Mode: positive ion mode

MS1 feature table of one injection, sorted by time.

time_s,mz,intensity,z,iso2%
195,381.843,7.1e0,-,-
196,297.079,1.3e1,-,-
196,254.858,4.1e0,-,-
197,118.965,6.1e0,-,-
199,267.899,1.6e1,-,-
199,109.967,1.1e1,-,-
199,304.858,7.1e0,-,-
203,128.947,1.2e1,-,-
204,236.946,1.4e1,-,-
204,146.057,1.3e1,-,-
205,110.980,1.1e1,-,-
205,243.886,7.1e0,-,-
206,111.021,1.3e1,-,-
207,112.961,9.1e0,-,-
208,306.877,1.1e1,-,-
208,109.972,1.0e1,-,-
209,130.967,1.8e1,-,-
209,114.971,1.6e1,-,-
209,178.996,1.3e1,-,-
210,182.966,1.9e1,-,-
210,298.866,1.2e1,-,-
210,380.835,1.1e1,-,-
210,111.975,6.1e0,-,-
211,178.991,1.4e1,-,-
211,449.110,1.0e1,-,-
211,112.956,8.5e0,-,-
211,144.989,4.9e0,-,-
212,126.974,1.1e1,-,-
212,149.022,4.1e0,-,-
213,297.081,1.7e1,-,-
213,135.973,1.7e1,-,-
213,313.910,8.1e0,-,-
213,295.885,6.1e0,-,-
214,102.970,4.1e0,-,-
215,147.945,1.5e1,-,-
215,128.954,1.4e1,-,-
215,156.993,1.4e1,-,-
215,187.926,8.1e0,-,-
215,181.928,7.2e0,-,-
215,282.049,4.1e0,-,-
216,124.958,1.2e1,-,-
216,145.052,5.1e0,-,-
217,234.105,4.1e0,-,-
218,103.965,8.1e0,-,-
219,119.962,1.4e1,-,-
219,159.965,1.2e1,-,-
219,202.130,6.1e0,-,-
220,110.976,8.1e0,-,-
220,370.116,8.1e0,-,-
221,108.961,2.0e1,-,-
222,116.972,1.0e1,-,-
222,153.126,7.1e0,-,-
223,109.966,1.4e1,-,-
223,118.960,8.1e0,-,-
224,158.002,1.4e1,-,-
228,307.080,8.1e0,-,-
230,267.900,1.5e1,-,-
231,297.082,1.7e1,-,-
231,112.959,1.3e1,-,-
231,114.975,1.1e1,-,-
232,153.959,1.0e1,-,-
232,118.968,9.1e0,-,-
234,135.974,1.7e1,-,-
234,313.903,9.1e0,-,-
234,379.849,7.1e0,-,-
236,153.963,9.1e0,-,-
236,103.960,7.1e0,-,-
237,127.039,1.3e1,-,-
238,130.967,1.9e1,-,-
238,102.508,9.9e0,-,-
240,100.958,1.6e1,-,-
241,153.957,1.4e1,-,-
241,382.843,1.2e1,-,-
241,147.952,1.0e1,-,-
242,187.927,1.9e1,-,-
242,128.954,1.7e1,-,-
243,386.854,7.1e0,-,-
244,439.773,8.1e0,-,-
244,384.845,7.1e0,-,-
245,178.990,1.9e1,-,-
245,112.018,9.1e0,-,-
245,156.967,8.1e0,-,-
245,243.882,5.1e0,-,-
247,158.005,1.5e1,-,-
248,117.933,1.3e1,-,-
249,128.950,1.6e1,-,-
249,153.131,7.1e0,-,-
249,103.967,5.1e0,-,-
250,179.995,8.1e0,-,-
252,183.924,5.1e0,-,-
254,130.966,1.3e1,-,-
254,188.978,5.4e0,-,-
254,211.427,5.1e0,-,-
255,119.960,1.7e1,-,-
255,185.928,1.0e1,-,-
256,135.969,1.4e1,-,-
256,383.844,6.1e0,-,-
256,109.514,5.1e0,-,-
257,195.997,8.0e0,-,-
257,179.071,7.1e0,-,-
260,108.515,1.1e1,-,-
261,187.927,1.1e1,-,-
261,161.969,7.9e0,-,-
261,579.157,5.1e0,-,-
263,126.966,1.3e1,-,-
263,119.963,1.2e1,-,-
264,281.053,1.1e1,-,-
264,153.963,1.1e1,-,-
265,300.862,1.2e1,-,-
265,386.850,7.7e0,-,-
266,261.860,6.1e0,-,-
266,188.429,5.1e0,-,-
267,118.965,9.1e0,-,-
267,297.864,8.1e0,-,-
267,124.956,8.1e0,-,-
268,156.989,1.3e1,-,-
269,108.963,1.3e1,-,-
269,221.080,1.2e1,-,-
269,124.963,1.1e1,-,-
269,109.516,4.1e0,-,-
270,697.071,1.3e1,-,-
271,178.992,1.6e1,-,-
271,260.882,6.1e0,-,-
272,100.084,7.1e0,-,-
273,595.172,1.6e1,-,-
273,126.973,1.4e1,-,-
273,109.968,1.0e1,-,-
273,187.968,1.0e1,-,-
274,112.959,1.2e1,-,-
274,103.956,8.1e0,-,-
274,314.907,3.0e0,-,-
275,129.053,1.8e1,-,-
275,295.885,7.1e0,-,-
278,301.852,1.2e1,-,-
278,128.030,8.1e0,-,-
278,146.956,7.1e0,-,-
278,145.048,6.1e0,-,-
280,185.983,1.2e1,-,-
281,259.855,7.1e0,-,-
282,118.960,7.1e0,-,-
282,250.857,7.1e0,-,-
282,380.841,6.1e0,-,-
283,302.848,1.1e1,-,-
283,103.959,9.1e0,-,-
284,297.085,1.6e1,-,-
284,223.989,9.1e0,-,-
285,187.931,1.5e1,-,-
285,103.965,9.1e0,-,-
285,263.883,5.1e0,-,-
286,178.991,1.9e1,-,-
286,108.964,1.7e1,-,-
286,137.062,1.4e1,-,-
286,153.125,5.2e0,-,-
287,135.973,1.7e1,-,-
287,176.973,6.1e0,-,-
288,128.953,1.9e1,-,-
288,112.960,1.2e1,-,-
288,211.431,8.1e0,-,-
289,185.927,1.0e1,-,-
289,383.850,7.1e0,-,-
296,108.518,1.3e1,-,-
298,112.961,1.4e1,-,-
298,223.062,1.4e1,-,-
299,114.040,1.8e1,-,-
299,108.513,1.0e1,-,-
300,298.854,1.1e1,-,-
301,147.952,1.6e1,-,-
301,189.926,9.1e0,-,-
302,623.129,1.0e1,-,-
302,245.887,7.6e0,-,-
303,187.925,1.5e1,-,-
303,124.960,1.4e1,-,-
303,102.506,1.3e1,-,-
303,109.516,7.1e0,-,-
303,100.654,4.1e0,-,-
304,647.122,1.0e1,-,-
304,250.863,9.1e0,-,-
304,146.954,8.2e0,-,-
304,109.972,7.1e0,-,-
305,100.958,1.4e1,-,-
306,391.284,1.0e1,-,-
307,153.958,1.5e1,-,-
307,187.929,1.2e1,-,-
307,126.967,9.1e0,-,-
308,303.874,7.1e0,-,-
309,297.086,1.8e1,-,-
309,313.906,1.2e1,-,-
309,301.864,1.1e1,-,-
309,353.021,7.1e0,-,-
310,114.970,1.7e1,-,-
310,109.968,1.4e1,-,-
311,147.948,1.5e1,-,-
311,112.958,1.3e1,-,-
311,579.168,7.1e0,-,-
311,171.147,6.2e0,-,-
312,259.845,7.1e0,-,-
313,223.991,9.1e0,-,-
313,179.071,9.1e0,-,-
313,102.009,7.1e0,-,-
313,283.863,5.1e0,-,-
